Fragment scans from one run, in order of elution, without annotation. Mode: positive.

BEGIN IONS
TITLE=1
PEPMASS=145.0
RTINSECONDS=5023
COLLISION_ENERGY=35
126.8 1
144.7 100
END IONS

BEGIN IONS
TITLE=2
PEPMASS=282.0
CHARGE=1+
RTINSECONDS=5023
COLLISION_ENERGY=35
281.8 100
END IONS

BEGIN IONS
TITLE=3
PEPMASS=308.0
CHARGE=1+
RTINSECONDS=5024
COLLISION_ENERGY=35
265.7 3
307.7 100
END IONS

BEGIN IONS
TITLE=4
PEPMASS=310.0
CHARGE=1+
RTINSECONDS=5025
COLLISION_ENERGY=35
267.7 3
281.9 1
309.7 100
END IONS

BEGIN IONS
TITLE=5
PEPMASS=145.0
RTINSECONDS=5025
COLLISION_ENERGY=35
144.7 100
END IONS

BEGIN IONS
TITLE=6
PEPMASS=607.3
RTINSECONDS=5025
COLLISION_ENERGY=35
396.0 1
607.1 100
END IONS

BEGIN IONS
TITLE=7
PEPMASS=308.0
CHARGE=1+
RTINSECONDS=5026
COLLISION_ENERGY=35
265.8 3
279.8 1
307.7 100
END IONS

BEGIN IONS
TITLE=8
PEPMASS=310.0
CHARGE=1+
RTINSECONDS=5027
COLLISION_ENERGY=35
267.7 4
281.9 1
309.7 100
END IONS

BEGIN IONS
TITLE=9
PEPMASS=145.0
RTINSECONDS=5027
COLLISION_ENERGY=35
120.9 1
144.7 100
END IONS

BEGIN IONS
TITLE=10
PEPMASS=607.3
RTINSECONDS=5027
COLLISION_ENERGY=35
607.1 100
END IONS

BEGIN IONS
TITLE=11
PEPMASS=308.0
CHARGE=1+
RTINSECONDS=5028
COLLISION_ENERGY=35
265.8 3
307.7 100
END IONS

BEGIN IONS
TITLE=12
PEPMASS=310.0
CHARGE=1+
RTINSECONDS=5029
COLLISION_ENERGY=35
267.6 3
281.8 1
309.7 100
END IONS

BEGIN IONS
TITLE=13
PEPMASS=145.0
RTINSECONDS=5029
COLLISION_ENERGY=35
144.6 100
END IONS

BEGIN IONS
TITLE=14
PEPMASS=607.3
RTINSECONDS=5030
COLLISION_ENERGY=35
593.1 1
607.0 100
END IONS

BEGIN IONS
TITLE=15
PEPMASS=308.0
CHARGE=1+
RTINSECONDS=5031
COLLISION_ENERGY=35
265.8 3
307.7 100
END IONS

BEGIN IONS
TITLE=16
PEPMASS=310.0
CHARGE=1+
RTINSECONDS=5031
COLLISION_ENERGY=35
267.7 3
281.9 1
309.7 100
END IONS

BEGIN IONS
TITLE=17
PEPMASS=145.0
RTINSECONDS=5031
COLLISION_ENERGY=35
144.7 100
END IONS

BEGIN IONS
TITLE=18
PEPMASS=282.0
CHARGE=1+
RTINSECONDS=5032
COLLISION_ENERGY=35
281.7 100
END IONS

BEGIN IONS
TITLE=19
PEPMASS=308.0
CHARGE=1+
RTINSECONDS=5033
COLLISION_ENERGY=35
265.7 3
279.8 1
307.7 100
END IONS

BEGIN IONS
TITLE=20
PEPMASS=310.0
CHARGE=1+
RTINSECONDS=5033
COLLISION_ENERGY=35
267.7 3
281.9 1
309.7 100
END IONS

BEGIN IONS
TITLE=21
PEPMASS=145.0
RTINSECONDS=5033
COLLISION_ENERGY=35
144.6 100
END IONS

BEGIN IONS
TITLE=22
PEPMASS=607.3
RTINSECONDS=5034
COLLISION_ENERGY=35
395.0 1
396.0 1
607.1 100
END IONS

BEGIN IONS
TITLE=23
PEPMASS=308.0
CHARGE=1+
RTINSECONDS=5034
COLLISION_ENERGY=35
265.7 3
307.8 100
END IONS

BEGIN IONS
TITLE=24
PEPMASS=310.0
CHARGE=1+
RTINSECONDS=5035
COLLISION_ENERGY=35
267.8 3
281.9 1
309.7 100
END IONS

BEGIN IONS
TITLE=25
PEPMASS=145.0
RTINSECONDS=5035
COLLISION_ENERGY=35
144.6 100
END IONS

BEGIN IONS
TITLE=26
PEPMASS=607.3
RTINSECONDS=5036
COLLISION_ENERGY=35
396.1 1
607.1 100
END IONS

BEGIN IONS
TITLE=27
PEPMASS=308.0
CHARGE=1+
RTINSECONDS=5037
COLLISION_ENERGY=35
265.7 3
307.7 100
END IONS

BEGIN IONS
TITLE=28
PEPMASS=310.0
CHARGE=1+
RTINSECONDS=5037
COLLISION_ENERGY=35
267.7 3
281.8 1
309.7 100
END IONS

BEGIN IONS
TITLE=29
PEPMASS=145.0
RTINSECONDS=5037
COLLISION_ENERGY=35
144.6 100
END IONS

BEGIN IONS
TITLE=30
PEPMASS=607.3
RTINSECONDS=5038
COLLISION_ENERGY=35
395.1 1
607.1 100
END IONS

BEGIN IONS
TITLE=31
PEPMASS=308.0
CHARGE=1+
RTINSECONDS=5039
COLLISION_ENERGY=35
265.6 3
307.7 100
END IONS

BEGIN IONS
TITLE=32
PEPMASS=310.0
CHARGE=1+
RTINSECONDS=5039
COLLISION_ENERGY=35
267.7 3
309.7 100
END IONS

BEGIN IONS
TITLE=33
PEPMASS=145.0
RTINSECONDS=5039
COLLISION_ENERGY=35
144.7 100
END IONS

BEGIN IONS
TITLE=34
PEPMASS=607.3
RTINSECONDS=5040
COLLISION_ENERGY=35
395.0 1
396.1 1
607.1 100
END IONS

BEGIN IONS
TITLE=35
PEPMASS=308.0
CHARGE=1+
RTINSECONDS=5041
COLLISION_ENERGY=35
265.6 3
307.7 100
END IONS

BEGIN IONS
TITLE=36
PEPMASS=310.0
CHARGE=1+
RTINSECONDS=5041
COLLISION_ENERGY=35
267.7 3
309.7 100
END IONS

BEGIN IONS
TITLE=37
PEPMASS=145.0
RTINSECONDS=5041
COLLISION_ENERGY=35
120.9 1
134.1 1
144.7 100
END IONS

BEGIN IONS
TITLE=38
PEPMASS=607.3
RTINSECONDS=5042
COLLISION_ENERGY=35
396.1 1
607.1 100
END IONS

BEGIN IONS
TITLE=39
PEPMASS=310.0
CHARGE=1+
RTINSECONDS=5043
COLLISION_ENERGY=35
267.6 3
281.8 1
309.8 100
END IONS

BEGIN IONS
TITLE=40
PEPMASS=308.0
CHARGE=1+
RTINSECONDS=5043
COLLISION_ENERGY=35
265.8 3
307.7 100
END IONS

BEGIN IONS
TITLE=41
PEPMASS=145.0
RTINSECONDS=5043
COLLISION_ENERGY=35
143.0 1
144.8 100
END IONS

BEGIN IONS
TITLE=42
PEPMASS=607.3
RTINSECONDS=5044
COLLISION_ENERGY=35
607.0 100
END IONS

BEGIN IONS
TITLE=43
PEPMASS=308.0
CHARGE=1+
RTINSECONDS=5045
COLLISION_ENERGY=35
265.7 3
307.7 100
END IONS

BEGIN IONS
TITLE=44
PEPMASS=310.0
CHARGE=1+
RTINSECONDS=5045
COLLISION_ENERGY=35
267.6 3
281.8 1
309.8 100
END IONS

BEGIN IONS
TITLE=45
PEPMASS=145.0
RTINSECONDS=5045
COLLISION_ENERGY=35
144.7 100
END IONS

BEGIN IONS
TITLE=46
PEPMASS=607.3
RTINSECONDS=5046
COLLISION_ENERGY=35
395.0 1
607.1 100
END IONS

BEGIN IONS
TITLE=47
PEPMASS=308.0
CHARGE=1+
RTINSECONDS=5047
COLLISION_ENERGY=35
265.7 3
307.7 100
END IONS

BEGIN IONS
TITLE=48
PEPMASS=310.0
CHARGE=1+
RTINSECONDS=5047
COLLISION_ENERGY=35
267.7 3
309.8 100
END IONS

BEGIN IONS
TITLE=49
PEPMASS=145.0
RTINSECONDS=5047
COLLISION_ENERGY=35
88.9 1
126.9 1
144.7 100
END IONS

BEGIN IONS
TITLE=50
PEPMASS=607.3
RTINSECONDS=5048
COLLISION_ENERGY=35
593.1 1
607.0 100
END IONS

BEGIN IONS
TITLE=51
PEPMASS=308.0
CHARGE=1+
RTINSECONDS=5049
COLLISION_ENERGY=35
265.6 3
307.7 100
END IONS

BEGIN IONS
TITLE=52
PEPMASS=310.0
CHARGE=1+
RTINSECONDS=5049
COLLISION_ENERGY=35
267.7 3
281.8 1
309.7 100
END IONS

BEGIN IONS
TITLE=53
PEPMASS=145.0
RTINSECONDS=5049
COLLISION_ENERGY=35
126.9 1
144.7 100
END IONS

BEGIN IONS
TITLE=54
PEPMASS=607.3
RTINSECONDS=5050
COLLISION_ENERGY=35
395.1 1
396.1 1
607.0 100
END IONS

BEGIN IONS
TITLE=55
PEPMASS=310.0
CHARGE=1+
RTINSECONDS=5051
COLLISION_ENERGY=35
267.7 3
281.8 1
309.7 100
END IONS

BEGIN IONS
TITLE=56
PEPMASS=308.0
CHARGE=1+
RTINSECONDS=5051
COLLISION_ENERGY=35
265.7 2
307.7 100
END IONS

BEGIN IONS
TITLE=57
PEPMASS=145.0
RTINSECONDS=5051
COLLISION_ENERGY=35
144.6 100
END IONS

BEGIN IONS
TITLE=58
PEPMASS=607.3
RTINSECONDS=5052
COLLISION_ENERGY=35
607.1 100
END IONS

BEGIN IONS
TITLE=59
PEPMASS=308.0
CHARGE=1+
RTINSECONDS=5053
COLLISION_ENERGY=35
265.7 3
307.7 100
END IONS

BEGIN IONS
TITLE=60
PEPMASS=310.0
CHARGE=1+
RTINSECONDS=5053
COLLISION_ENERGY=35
267.6 3
268.7 1
281.8 1
289.3 1
292.0 1
309.7 100
END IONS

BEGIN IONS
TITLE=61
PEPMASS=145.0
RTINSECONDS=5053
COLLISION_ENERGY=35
88.9 1
144.7 100
END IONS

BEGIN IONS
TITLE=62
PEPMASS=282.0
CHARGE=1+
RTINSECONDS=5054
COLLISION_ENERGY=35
281.7 100
END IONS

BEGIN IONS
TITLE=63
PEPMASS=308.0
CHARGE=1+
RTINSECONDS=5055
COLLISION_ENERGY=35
265.7 3
279.8 1
307.7 100
END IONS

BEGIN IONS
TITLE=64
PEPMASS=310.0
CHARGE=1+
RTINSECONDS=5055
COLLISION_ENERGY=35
267.8 3
281.9 1
309.7 100
END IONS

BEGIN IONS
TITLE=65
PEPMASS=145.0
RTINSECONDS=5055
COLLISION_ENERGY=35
96.9 1
144.6 100
END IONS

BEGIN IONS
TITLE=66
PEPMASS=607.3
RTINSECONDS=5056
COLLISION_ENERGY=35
396.1 1
607.1 100
END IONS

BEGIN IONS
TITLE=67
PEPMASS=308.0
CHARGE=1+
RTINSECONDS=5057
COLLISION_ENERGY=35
265.8 3
279.8 1
307.7 100
END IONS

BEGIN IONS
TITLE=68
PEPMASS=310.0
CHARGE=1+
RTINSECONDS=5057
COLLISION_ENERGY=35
267.7 3
281.8 1
309.7 100
END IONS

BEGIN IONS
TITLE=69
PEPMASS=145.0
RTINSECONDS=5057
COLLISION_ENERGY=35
144.6 100
END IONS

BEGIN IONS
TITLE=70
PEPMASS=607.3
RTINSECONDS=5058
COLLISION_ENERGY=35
607.1 100
END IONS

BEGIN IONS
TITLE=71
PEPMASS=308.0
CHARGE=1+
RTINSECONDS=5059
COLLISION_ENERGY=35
265.8 3
307.7 100
END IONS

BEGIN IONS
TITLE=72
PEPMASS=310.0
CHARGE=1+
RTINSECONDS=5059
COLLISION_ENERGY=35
267.8 3
309.7 100
END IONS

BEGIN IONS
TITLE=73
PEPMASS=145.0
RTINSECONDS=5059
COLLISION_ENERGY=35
144.8 100
END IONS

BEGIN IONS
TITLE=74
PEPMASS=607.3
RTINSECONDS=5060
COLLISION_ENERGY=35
396.0 1
607.1 100
END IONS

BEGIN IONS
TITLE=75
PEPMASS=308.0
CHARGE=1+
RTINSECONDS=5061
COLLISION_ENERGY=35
265.6 3
279.8 1
307.7 100
END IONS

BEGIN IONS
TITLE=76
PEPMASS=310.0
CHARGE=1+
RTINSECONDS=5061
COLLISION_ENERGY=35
267.6 3
281.8 1
309.7 100
END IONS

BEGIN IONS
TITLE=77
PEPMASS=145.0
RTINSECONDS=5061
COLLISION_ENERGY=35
144.6 100
END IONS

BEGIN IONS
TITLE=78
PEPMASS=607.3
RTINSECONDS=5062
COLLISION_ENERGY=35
396.0 1
607.0 100
END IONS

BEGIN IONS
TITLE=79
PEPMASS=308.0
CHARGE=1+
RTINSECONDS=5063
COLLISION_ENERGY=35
240.0 1
243.9 1
265.8 3
279.7 1
289.9 1
307.6 100
END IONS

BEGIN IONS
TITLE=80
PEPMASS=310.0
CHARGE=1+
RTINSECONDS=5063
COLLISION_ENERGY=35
267.7 3
309.7 100
END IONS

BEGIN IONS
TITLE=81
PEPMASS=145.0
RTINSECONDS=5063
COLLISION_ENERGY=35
144.6 100
END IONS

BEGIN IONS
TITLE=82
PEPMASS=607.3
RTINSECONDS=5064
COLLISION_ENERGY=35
395.3 1
607.1 100
END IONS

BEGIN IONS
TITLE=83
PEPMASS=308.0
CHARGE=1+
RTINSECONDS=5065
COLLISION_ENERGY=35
265.7 3
279.7 1
307.7 100
END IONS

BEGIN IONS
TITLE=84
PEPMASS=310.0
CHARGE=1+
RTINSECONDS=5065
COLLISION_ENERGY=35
267.7 3
281.8 1
309.7 100
END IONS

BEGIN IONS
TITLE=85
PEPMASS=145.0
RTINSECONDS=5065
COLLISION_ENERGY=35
144.7 100
END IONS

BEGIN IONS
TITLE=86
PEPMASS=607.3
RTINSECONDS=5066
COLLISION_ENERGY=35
607.1 100
END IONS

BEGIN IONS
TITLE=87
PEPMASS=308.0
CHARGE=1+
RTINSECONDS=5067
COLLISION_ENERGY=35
265.7 3
307.7 100
END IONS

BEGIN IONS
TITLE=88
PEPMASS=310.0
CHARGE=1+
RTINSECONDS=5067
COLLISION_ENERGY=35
267.7 3
309.7 100
END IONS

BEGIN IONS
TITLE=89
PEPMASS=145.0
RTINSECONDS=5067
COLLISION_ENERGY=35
126.9 1
144.7 100
END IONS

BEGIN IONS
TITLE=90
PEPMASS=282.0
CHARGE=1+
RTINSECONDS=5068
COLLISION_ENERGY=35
281.8 100
END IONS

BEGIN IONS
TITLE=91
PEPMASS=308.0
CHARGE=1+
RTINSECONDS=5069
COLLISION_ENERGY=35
265.8 3
307.8 100
END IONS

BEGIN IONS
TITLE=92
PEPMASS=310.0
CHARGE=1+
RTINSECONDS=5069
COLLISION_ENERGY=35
267.7 3
281.9 1
309.8 100
END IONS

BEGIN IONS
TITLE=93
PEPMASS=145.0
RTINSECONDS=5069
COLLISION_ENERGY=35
103.9 1
128.0 1
144.7 100
END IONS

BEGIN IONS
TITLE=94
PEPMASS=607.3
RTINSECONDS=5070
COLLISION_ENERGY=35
607.1 100
END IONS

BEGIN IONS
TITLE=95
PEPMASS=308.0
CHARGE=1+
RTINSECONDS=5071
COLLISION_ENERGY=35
265.8 2
279.7 1
307.7 100
END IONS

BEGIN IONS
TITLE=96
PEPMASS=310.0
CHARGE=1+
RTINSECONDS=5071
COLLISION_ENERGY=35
267.7 3
309.7 100
END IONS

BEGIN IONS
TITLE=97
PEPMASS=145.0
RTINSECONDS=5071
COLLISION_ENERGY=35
127.0 1
144.6 100
END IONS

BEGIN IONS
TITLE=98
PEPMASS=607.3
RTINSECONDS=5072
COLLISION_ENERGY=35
607.0 100
END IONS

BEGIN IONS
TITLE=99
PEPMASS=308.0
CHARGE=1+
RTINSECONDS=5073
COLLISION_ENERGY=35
265.7 3
307.7 100
END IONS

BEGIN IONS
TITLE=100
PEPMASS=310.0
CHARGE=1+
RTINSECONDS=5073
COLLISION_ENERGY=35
267.6 3
309.7 100
END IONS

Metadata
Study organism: Solanum lycopersicum
Instrument: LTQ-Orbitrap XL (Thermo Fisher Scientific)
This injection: ecotype: Micro-Tom; dev stage: stage 1 fruit; cultivar: Micro-Tom; organism: Solanum lycopersicum; tissue: fruit
Title: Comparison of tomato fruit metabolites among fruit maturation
